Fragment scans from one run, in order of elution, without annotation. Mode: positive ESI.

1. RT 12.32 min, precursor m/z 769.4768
124.9378 / 14; 170.9785 / 68; 226.9510 / 16; 325.2121 / 168; 326.2163 / 27
329.2407 / 13; 433.2060 / 16; 467.2515 / 130; 468.2594 / 34; 489.2355 / 146
490.2406 / 52; 767.4633 / 46; 769.4774 / 999

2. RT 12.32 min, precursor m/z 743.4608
148.9973 / 946; 170.9789 / 51; 226.9544 / 52; 263.2386 / 83; 317.8756 / 54
325.2150 / 48; 467.2523 / 280; 485.2664 / 65; 599.5029 / 425; 600.5198 / 85
621.4859 / 999; 622.4919 / 236; 741.4504 / 73; 743.4605 / 526

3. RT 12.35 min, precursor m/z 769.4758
90.9766 / 10; 170.9807 / 56; 226.9518 / 19; 325.2117 / 160; 326.2133 / 41
329.2429 / 14; 433.2069 / 21; 467.2545 / 97; 468.2572 / 42; 471.2844 / 11
489.2353 / 209; 490.2389 / 42; 767.4583 / 31; 769.4763 / 999

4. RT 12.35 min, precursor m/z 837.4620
170.9765 / 29; 226.9527 / 66; 317.8766 / 27; 325.2120 / 42; 467.2533 / 54
489.2352 / 76; 767.4474 / 29; 769.4761 / 999; 770.4780 / 634; 771.4777 / 141
772.4844 / 25; 773.5098 / 140; 774.5231 / 57; 775.5187 / 30

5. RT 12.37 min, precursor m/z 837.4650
158.9594 / 29; 170.9809 / 34; 325.2120 / 114; 467.2545 / 79; 489.2382 / 60
490.2375 / 53; 767.4714 / 51; 769.4750 / 999; 770.4794 / 501; 771.4840 / 195
773.5071 / 208; 774.5040 / 99

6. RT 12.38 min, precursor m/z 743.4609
95.0852 / 48; 123.1161 / 53; 148.9976 / 999; 167.0097 / 46; 170.9764 / 59
263.2336 / 105; 467.2547 / 181; 485.2655 / 48; 489.2401 / 49; 599.5070 / 367
600.5067 / 76; 621.4873 / 900; 622.4891 / 260; 743.4634 / 428

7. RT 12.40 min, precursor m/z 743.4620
109.1023 / 67; 148.9977 / 999; 167.0076 / 86; 263.2360 / 85; 301.2151 / 74
467.2533 / 273; 485.2696 / 65; 599.5021 / 415; 600.5064 / 125; 619.4645 / 60
621.4869 / 897; 622.4911 / 191; 639.4906 / 62; 743.4564 / 400

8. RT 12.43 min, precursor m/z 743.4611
109.0996 / 65; 148.9973 / 999; 167.0088 / 110; 170.9787 / 57; 301.2143 / 62
337.2732 / 54; 465.2383 / 69; 467.2522 / 309; 599.5055 / 462; 600.5073 / 151
621.4883 / 947; 622.4888 / 207; 741.4421 / 51; 743.4556 / 356

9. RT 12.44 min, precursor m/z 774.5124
170.9804 / 175; 325.2118 / 225; 326.2141 / 164; 329.2473 / 86; 467.2531 / 137
471.2882 / 91; 489.2352 / 188; 490.2325 / 112; 493.2650 / 99; 770.4764 / 373
771.4866 / 999; 772.4839 / 249; 772.5690 / 86; 774.5122 / 774

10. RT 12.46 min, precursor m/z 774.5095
170.9809 / 96; 211.0129 / 102; 317.8804 / 88; 325.2126 / 217; 326.2151 / 86
329.2430 / 140; 467.2528 / 203; 468.2536 / 83; 489.2327 / 202; 490.2448 / 166
770.4781 / 426; 771.4827 / 999; 772.4866 / 306; 774.5081 / 916

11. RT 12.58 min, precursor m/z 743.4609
148.9968 / 998; 167.0074 / 59; 263.2375 / 91; 301.2099 / 63; 467.2540 / 221
485.2628 / 63; 489.2366 / 69; 599.5057 / 504; 600.5008 / 140; 621.4835 / 999
622.4874 / 300; 639.4853 / 57; 741.4436 / 54; 743.4600 / 300

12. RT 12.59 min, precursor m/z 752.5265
148.9972 / 999; 467.2526 / 120; 471.2846 / 90; 601.5176 / 109; 603.5318 / 258
604.5391 / 116; 622.4923 / 130; 623.4983 / 230; 625.5168 / 548; 626.5126 / 211
748.4894 / 99; 749.5032 / 345; 750.5047 / 99; 752.5308 / 343

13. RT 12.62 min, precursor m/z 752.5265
148.9974 / 999; 467.2595 / 104; 601.5140 / 60; 603.5337 / 262; 604.5320 / 131
622.4849 / 105; 623.4910 / 201; 624.4952 / 71; 625.5182 / 512; 626.5215 / 163
748.5004 / 71; 749.5049 / 289; 750.5107 / 86; 752.5314 / 233

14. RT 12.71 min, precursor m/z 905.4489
170.9764 / 36; 226.9542 / 59; 325.2166 / 36; 489.2372 / 79; 769.4755 / 999
770.4750 / 481; 771.4845 / 166; 772.4596 / 34; 773.5121 / 281; 774.5148 / 138
837.4646 / 36

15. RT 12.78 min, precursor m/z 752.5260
148.9972 / 999; 167.0087 / 91; 467.2576 / 158; 468.2567 / 85; 601.5119 / 122
603.5366 / 440; 604.5383 / 141; 622.4847 / 136; 623.4969 / 164; 625.5154 / 756
626.5236 / 293; 749.4974 / 466; 750.5035 / 96; 752.5298 / 373

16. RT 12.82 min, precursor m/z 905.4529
489.2303 / 56; 769.4758 / 999; 770.4777 / 482; 771.4857 / 92; 773.5074 / 300
774.5141 / 132; 775.5093 / 74; 835.6390 / 103; 836.6483 / 67; 837.4631 / 44

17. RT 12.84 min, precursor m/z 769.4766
170.9788 / 59; 211.0115 / 12; 226.9510 / 24; 325.2112 / 182; 326.2143 / 37
433.2103 / 17; 467.2548 / 159; 468.2574 / 34; 469.2601 / 11; 489.2365 / 192
490.2397 / 57; 767.4722 / 14; 769.4743 / 999

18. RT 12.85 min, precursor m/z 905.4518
226.9542 / 56; 325.2087 / 74; 489.2379 / 81; 769.4773 / 999; 770.4807 / 546
771.4824 / 124; 773.5065 / 328; 774.5099 / 188; 775.5047 / 56; 835.6355 / 98
836.6486 / 53; 837.4389 / 49

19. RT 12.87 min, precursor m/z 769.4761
170.9794 / 70; 211.0115 / 11; 226.9521 / 25; 325.2121 / 137; 326.2165 / 37
330.2447 / 8; 433.2065 / 17; 467.2550 / 92; 468.2639 / 33; 489.2355 / 164
490.2419 / 59; 493.2658 / 9; 767.4660 / 13; 769.4760 / 999

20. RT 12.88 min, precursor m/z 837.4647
226.9533 / 51; 325.2083 / 29; 467.2415 / 21; 489.2349 / 38; 767.4583 / 34
769.4761 / 999; 770.4793 / 514; 771.4825 / 126; 772.4831 / 27; 773.5092 / 160
774.5046 / 59

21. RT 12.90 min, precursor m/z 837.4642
226.9520 / 61; 325.2137 / 44; 467.2514 / 50; 489.2350 / 47; 490.2409 / 29
769.4740 / 999; 770.4786 / 531; 771.4876 / 133; 773.5106 / 126; 774.5042 / 43

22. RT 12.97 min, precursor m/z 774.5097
170.9807 / 165; 226.9506 / 114; 317.8766 / 122; 325.2115 / 326; 329.2419 / 245
467.2564 / 192; 468.2503 / 66; 489.2371 / 283; 490.2423 / 167; 493.2696 / 78
770.4799 / 401; 771.4847 / 936; 772.4840 / 309; 774.5146 / 999

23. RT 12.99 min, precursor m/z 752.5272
148.9962 / 999; 467.2576 / 99; 468.2592 / 99; 603.5339 / 278; 604.5417 / 99
623.4906 / 224; 625.5165 / 525; 626.5221 / 246; 709.3801 / 618; 710.3864 / 257
711.3802 / 370; 712.3843 / 207; 749.5071 / 233; 752.5287 / 267

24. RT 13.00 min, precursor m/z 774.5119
170.9792 / 137; 226.9486 / 99; 325.2114 / 183; 329.2475 / 128; 467.2569 / 200
468.2536 / 90; 489.2344 / 285; 490.2393 / 125; 493.2631 / 100; 770.4241 / 62
770.4843 / 384; 771.4881 / 917; 772.4906 / 241; 774.5121 / 999

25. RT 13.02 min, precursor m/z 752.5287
148.9971 / 999; 167.0068 / 95; 467.2509 / 146; 603.5342 / 286; 604.5403 / 127
623.4891 / 246; 625.5173 / 607; 626.5251 / 219; 709.3812 / 455; 710.3836 / 195
711.3788 / 244; 712.3880 / 145; 749.5038 / 377; 752.5310 / 271

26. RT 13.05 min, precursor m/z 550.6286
216.9232 / 58; 550.6291 / 999

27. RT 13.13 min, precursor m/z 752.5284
148.9973 / 999; 184.0724 / 418; 467.2536 / 73; 468.2572 / 47; 601.5041 / 54
603.5359 / 247; 604.5326 / 86; 622.4924 / 52; 623.4980 / 91; 625.5172 / 530
626.5165 / 207; 627.5222 / 61; 749.5018 / 157; 752.5283 / 252

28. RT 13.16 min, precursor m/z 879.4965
158.9655 / 56; 200.9518 / 505; 226.9521 / 278; 286.9904 / 828; 287.9967 / 71
305.0017 / 74; 336.9281 / 426; 404.9156 / 341; 461.2063 / 52; 472.9024 / 342
540.8932 / 153; 608.8746 / 72; 743.4606 / 84; 879.4984 / 999

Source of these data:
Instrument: maXis
Run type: blank
Method: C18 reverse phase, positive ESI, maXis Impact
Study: Sytem wide MS class 2018 Food group 2 tomato
MassIVE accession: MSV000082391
